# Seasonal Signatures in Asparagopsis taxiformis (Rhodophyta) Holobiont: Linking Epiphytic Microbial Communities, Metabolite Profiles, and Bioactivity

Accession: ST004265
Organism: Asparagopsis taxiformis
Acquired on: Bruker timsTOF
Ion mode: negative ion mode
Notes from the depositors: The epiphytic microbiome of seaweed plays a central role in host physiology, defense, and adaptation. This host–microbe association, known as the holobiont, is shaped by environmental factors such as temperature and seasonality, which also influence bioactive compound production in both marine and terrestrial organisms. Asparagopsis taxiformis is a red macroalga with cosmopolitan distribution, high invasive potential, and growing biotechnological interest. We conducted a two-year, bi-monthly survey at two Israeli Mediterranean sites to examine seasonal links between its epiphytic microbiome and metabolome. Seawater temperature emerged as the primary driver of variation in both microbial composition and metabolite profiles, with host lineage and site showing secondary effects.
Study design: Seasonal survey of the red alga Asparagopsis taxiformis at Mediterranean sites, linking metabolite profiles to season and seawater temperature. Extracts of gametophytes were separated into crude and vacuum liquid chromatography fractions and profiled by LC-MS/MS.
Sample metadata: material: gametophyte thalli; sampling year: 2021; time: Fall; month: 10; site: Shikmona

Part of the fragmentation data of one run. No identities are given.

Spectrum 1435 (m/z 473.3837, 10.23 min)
219.086 0.10; 220.087 0.10; 473.384 1.00

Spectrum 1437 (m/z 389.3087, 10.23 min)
329.292 1.00; 330.285 0.69; 355.556 0.51

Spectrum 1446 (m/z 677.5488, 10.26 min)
126.905 1.00

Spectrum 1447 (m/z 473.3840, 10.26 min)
219.089 0.28; 311.294 0.11; 473.385 1.00

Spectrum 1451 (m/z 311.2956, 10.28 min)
221.066 0.19; 311.296 1.00

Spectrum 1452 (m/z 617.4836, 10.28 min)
126.904 0.23; 363.187 0.79; 364.184 0.22; 531.372 1.00; 532.374 0.28; 533.373 0.13; 601.452 0.97; 602.457 0.63; 603.448 0.33; 617.485 0.67

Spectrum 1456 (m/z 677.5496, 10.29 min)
126.905 1.00

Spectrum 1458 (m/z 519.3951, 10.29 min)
161.101 0.05; 219.086 0.06; 457.356 0.07; 472.147 0.06; 473.385 1.00; 474.389 0.43; 475.386 0.16

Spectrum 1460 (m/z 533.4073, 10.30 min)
473.385 1.00; 474.387 0.40; 475.386 0.08

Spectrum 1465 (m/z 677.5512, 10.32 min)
126.905 1.00

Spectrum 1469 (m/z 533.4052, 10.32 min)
126.905 0.03; 473.385 1.00; 474.388 0.31; 475.386 0.07

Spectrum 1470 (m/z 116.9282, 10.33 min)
100.926 0.27; 116.929 1.00

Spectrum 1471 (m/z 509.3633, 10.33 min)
363.183 0.72; 423.149 0.68; 433.261 1.00; 434.279 0.65

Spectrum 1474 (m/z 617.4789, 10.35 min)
283.265 0.15; 363.185 0.80; 364.183 0.29; 531.374 0.61; 532.376 0.16; 533.378 0.17; 601.450 1.00; 602.449 0.50; 603.453 0.12; 617.475 0.34

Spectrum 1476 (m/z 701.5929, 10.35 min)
312.291 0.05; 641.573 1.00; 642.577 0.51; 643.576 0.12

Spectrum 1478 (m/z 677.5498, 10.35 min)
126.905 1.00

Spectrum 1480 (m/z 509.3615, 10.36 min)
363.180 1.00

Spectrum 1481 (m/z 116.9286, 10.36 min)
100.927 0.31; 116.928 1.00

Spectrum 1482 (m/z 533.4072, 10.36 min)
219.089 0.03; 473.385 1.00; 474.387 0.30; 475.388 0.05

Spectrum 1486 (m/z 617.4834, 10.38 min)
363.185 0.80; 364.184 0.23; 531.375 0.75; 532.378 0.47; 601.449 1.00; 602.456 0.43; 617.481 0.29

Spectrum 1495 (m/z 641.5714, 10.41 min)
161.100 0.21; 641.574 1.00

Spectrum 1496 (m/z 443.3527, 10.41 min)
112.986 0.15; 329.290 0.13; 365.165 0.23; 366.166 0.12; 425.126 0.22; 443.349 1.00

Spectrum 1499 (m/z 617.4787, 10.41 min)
283.262 0.14; 363.186 0.81; 364.191 0.16; 365.189 0.13; 531.372 1.00; 532.371 0.42; 601.453 0.99; 602.449 0.33; 603.450 0.25; 617.484 0.37

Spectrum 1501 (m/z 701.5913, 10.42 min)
312.292 0.06; 641.573 1.00; 642.575 0.40; 643.574 0.11

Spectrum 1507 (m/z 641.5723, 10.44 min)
641.571 1.00

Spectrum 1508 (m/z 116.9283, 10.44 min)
116.929 1.00

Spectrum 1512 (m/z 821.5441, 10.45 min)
126.905 0.16; 253.215 0.21; 275.197 0.16; 312.262 0.19; 635.746 0.25; 821.548 1.00

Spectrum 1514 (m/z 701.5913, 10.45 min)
641.572 1.00; 642.575 0.47; 643.576 0.10

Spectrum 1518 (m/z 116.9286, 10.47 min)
100.927 1.00; 116.928 0.69

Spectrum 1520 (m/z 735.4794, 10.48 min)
116.929 0.45; 126.905 0.81; 677.442 0.27; 735.485 1.00

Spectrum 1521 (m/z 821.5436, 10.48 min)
126.906 0.59; 303.233 0.37; 821.547 1.00

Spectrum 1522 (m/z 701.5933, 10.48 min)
641.573 1.00; 642.575 0.51; 643.575 0.15

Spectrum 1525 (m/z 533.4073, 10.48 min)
473.385 1.00; 474.387 0.36; 475.388 0.07

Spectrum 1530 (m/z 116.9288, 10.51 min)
100.927 0.34; 116.929 1.00

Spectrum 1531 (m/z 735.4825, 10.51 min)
116.929 0.25; 126.906 0.47; 300.291 0.27; 677.449 0.51; 697.618 0.30; 735.476 1.00

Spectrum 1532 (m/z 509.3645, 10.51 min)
363.188 1.00

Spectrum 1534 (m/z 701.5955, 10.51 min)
312.293 0.04; 641.573 1.00; 642.577 0.47; 643.577 0.13

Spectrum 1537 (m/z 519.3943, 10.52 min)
473.386 1.00; 474.386 0.35; 475.390 0.10

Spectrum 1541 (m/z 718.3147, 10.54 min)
126.904 0.10; 282.277 0.09; 312.292 1.00; 313.294 0.13; 716.596 0.11

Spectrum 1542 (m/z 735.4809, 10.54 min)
126.904 0.46; 282.282 0.61; 284.297 0.27; 735.477 1.00

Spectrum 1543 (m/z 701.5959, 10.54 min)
641.572 1.00; 642.575 0.45; 643.575 0.13

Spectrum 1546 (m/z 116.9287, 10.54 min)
100.926 0.54; 116.928 1.00

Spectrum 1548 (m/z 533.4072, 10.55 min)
473.386 1.00; 474.388 0.36; 475.385 0.08

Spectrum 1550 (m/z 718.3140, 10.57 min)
126.906 0.10; 312.256 0.11; 312.291 1.00; 313.293 0.41; 514.276 0.10; 671.557 0.10; 681.625 0.12; 701.538 0.12; 716.592 0.20

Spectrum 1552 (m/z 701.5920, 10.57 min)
641.571 1.00; 642.576 0.50; 643.574 0.10

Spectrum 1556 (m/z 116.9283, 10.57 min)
100.926 0.45; 116.928 1.00

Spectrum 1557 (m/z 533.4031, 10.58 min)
473.385 1.00; 474.387 0.37; 475.387 0.08

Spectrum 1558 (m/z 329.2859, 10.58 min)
269.251 0.02; 283.266 0.03; 311.279 0.07; 312.277 0.05; 313.256 0.13; 314.259 0.03; 321.119 0.02; 329.288 1.00

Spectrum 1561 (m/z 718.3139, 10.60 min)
312.290 1.00; 313.292 0.11

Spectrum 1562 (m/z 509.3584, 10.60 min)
363.185 1.00

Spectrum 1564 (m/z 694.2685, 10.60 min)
115.077 1.00; 126.907 0.91; 221.079 0.84; 445.311 0.91

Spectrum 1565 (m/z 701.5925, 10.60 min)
641.573 1.00; 642.575 0.44; 643.576 0.14

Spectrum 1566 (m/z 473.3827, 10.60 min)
219.089 0.12; 387.275 0.07; 457.351 0.08; 473.385 1.00

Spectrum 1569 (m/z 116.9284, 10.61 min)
100.926 0.33; 116.928 1.00

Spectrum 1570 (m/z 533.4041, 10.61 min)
473.384 1.00; 474.386 0.34; 475.387 0.07

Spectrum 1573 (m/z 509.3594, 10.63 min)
433.260 1.00

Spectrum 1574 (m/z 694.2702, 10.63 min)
126.905 1.00; 531.369 0.29

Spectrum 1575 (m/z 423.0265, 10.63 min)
365.164 1.00

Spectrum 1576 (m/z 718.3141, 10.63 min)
244.085 0.03; 312.291 1.00; 313.294 0.22; 314.296 0.06; 578.269 0.04; 699.552 0.04

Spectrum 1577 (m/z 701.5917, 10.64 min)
641.573 1.00; 642.576 0.51; 643.573 0.14

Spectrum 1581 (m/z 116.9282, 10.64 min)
100.926 0.43; 116.929 1.00

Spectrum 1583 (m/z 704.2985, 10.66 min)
312.292 0.04; 641.572 0.24; 642.574 1.00; 643.574 0.46; 644.574 0.13; 645.578 0.03

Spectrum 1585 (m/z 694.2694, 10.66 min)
126.905 1.00; 363.182 0.70

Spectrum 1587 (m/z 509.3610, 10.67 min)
363.184 1.00

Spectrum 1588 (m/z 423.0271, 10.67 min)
365.157 1.00

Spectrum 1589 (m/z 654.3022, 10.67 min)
112.986 1.00; 113.991 0.06; 126.906 0.07; 162.984 0.08; 563.065 0.05

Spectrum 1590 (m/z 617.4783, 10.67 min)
363.184 0.61; 364.186 0.42; 365.181 0.12; 531.374 1.00; 532.374 0.42; 533.366 0.20; 601.450 0.75; 602.451 0.36; 603.460 0.17; 617.480 0.36

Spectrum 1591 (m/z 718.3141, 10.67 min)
312.291 1.00; 313.295 0.21

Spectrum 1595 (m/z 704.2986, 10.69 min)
312.291 0.03; 641.575 0.19; 642.576 1.00; 643.574 0.42; 644.571 0.13; 645.574 0.04

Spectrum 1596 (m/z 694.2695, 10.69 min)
126.905 1.00; 677.460 0.65

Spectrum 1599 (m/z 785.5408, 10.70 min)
126.905 0.04; 235.082 0.06; 253.217 1.00; 254.222 0.17; 489.306 0.16; 490.316 0.05; 531.369 0.09; 725.519 0.11; 726.535 0.04; 769.634 0.04

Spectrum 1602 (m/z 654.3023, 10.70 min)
112.986 1.00; 118.992 0.47; 126.906 0.12; 162.983 0.89; 312.291 0.49; 313.293 0.14; 484.302 0.11; 501.778 0.14; 534.299 0.09; 594.569 0.12

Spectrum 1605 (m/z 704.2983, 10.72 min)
312.291 0.05; 641.573 0.18; 642.575 1.00; 643.576 0.40; 644.574 0.11

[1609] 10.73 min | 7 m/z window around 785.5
126.906 0.19; 141.016 0.31; 253.217 0.66; 725.516 0.69; 726.527 0.20; 785.542 1.00; 785.669 0.79; 786.545 0.49; 786.674 0.67; 787.675 0.33

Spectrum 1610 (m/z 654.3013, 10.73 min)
112.985 0.18; 118.992 0.56; 162.982 1.00; 163.986 0.07; 221.006 0.04; 312.266 0.04; 312.291 0.55; 313.292 0.09; 545.765 0.05; 594.579 0.04

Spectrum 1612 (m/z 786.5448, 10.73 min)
235.082 0.04; 253.217 1.00; 254.222 0.18; 489.306 0.13; 490.307 0.06; 531.374 0.05; 725.520 0.05; 726.525 0.05

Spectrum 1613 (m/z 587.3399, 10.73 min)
112.987 0.24; 533.352 1.00; 534.348 0.35; 535.349 0.17

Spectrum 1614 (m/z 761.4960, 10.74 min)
116.929 1.00; 118.924 0.09; 126.904 0.10; 161.101 0.28; 162.097 0.11; 227.203 0.32; 253.215 0.29; 329.289 0.17; 715.566 0.09; 761.495 0.20

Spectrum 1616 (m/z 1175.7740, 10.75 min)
1173.750 0.13; 1175.772 1.00

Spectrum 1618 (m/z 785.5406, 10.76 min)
141.018 0.04; 253.217 1.00; 254.221 0.22; 489.307 0.14; 490.311 0.04; 531.368 0.04; 725.521 0.08; 726.524 0.08

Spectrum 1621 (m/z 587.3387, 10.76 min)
533.350 1.00; 534.364 0.20

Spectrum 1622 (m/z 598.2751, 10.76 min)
126.906 0.15; 533.350 1.00; 534.355 0.71; 535.349 0.27; 536.341 0.13

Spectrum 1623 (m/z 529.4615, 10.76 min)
528.442 0.09; 529.464 1.00

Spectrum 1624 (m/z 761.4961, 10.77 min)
116.928 1.00; 117.928 0.16; 118.925 0.08; 161.099 0.18; 227.205 0.11; 253.207 0.07; 253.218 0.13; 254.216 0.08; 329.291 0.27; 761.490 0.16

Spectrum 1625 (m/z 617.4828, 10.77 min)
363.185 1.00; 364.188 0.32; 381.194 0.08; 531.371 0.69; 532.374 0.46; 533.373 0.14; 601.451 0.99; 602.455 0.51; 603.456 0.25; 617.486 0.45

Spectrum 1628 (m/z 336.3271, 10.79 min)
336.327 1.00

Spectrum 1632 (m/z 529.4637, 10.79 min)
438.384 0.06; 529.461 1.00

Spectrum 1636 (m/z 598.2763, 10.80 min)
533.351 1.00; 534.354 0.44; 535.352 0.30

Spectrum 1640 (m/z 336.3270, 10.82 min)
336.329 1.00

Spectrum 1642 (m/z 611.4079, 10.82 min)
392.163 0.06; 533.352 1.00; 534.355 0.41; 535.352 0.10; 593.319 0.11

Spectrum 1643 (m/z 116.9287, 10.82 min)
100.926 0.51; 116.928 1.00

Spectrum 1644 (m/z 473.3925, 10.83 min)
219.090 0.72; 298.724 0.23; 387.268 0.31; 387.280 0.38; 455.357 0.27; 457.356 1.00

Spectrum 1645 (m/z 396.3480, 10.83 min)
395.389 1.00

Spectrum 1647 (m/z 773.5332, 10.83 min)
126.905 0.34; 130.946 0.25; 131.035 0.16; 171.103 0.18; 253.219 0.60; 280.234 0.17; 281.250 0.58; 301.217 0.19; 773.529 1.00

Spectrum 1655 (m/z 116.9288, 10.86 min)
100.926 0.32; 116.928 1.00

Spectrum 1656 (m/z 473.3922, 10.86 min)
219.090 0.08; 220.086 0.03; 387.280 0.06; 388.281 0.03; 457.355 0.15; 473.386 1.00

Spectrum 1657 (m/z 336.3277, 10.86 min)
241.220 0.12; 336.327 1.00

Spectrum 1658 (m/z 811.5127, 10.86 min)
126.906 0.24; 227.202 0.16; 255.236 0.18; 811.517 1.00

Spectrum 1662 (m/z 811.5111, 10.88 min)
126.905 0.15; 811.510 1.00

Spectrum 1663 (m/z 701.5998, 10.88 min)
641.572 1.00; 642.575 0.47; 643.575 0.12

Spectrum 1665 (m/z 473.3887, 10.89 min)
219.087 0.12; 220.090 0.04; 387.278 0.10; 388.283 0.07; 457.353 0.15; 473.384 1.00

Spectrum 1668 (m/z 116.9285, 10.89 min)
100.926 0.45; 116.929 1.00

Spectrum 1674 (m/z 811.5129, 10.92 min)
112.985 0.05; 811.513 1.00

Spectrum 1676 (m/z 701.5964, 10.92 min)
641.573 1.00; 642.575 0.48; 643.575 0.09

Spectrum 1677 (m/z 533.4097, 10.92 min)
473.386 1.00; 474.387 0.33; 475.385 0.05

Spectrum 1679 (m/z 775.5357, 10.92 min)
116.929 0.05; 130.945 0.15; 135.041 0.04; 235.081 0.06; 255.231 0.51; 256.234 0.13; 301.219 1.00; 302.222 0.19; 466.146 0.05; 537.313 0.08

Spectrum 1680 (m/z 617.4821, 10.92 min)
363.184 0.90; 364.186 0.47; 365.178 0.07; 531.375 0.75; 532.374 0.35; 533.373 0.16; 601.451 1.00; 602.453 0.46; 603.456 0.11; 617.481 0.34

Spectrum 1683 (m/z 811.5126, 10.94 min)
126.905 0.09; 161.098 0.06; 749.490 0.04; 811.512 1.00

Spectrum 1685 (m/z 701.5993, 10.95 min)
641.573 1.00; 642.576 0.48; 643.574 0.13

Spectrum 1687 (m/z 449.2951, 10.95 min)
363.184 1.00; 364.189 0.32; 365.177 0.06; 433.264 0.74; 434.263 0.22; 435.248 0.05

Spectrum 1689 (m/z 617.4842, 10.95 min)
363.185 1.00; 364.188 0.19; 365.177 0.08; 531.370 0.55; 532.379 0.38; 533.373 0.10; 601.452 0.72; 602.454 0.35; 603.451 0.14; 617.481 0.38

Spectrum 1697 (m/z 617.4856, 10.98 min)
363.185 0.77; 364.187 0.28; 365.183 0.08; 531.374 0.80; 532.376 0.29; 533.371 0.14; 601.451 1.00; 602.453 0.44; 603.457 0.12; 617.488 0.25

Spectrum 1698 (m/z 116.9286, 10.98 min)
100.926 0.30; 116.929 1.00

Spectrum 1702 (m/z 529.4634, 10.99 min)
199.171 0.03; 529.462 1.00

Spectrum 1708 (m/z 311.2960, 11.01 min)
221.070 0.06; 311.295 1.00

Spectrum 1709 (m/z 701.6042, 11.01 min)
641.573 1.00; 642.576 0.52; 643.577 0.13

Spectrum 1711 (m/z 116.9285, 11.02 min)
100.926 0.21; 100.933 0.04; 116.929 1.00

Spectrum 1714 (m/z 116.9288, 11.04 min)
100.926 0.48; 116.929 1.00
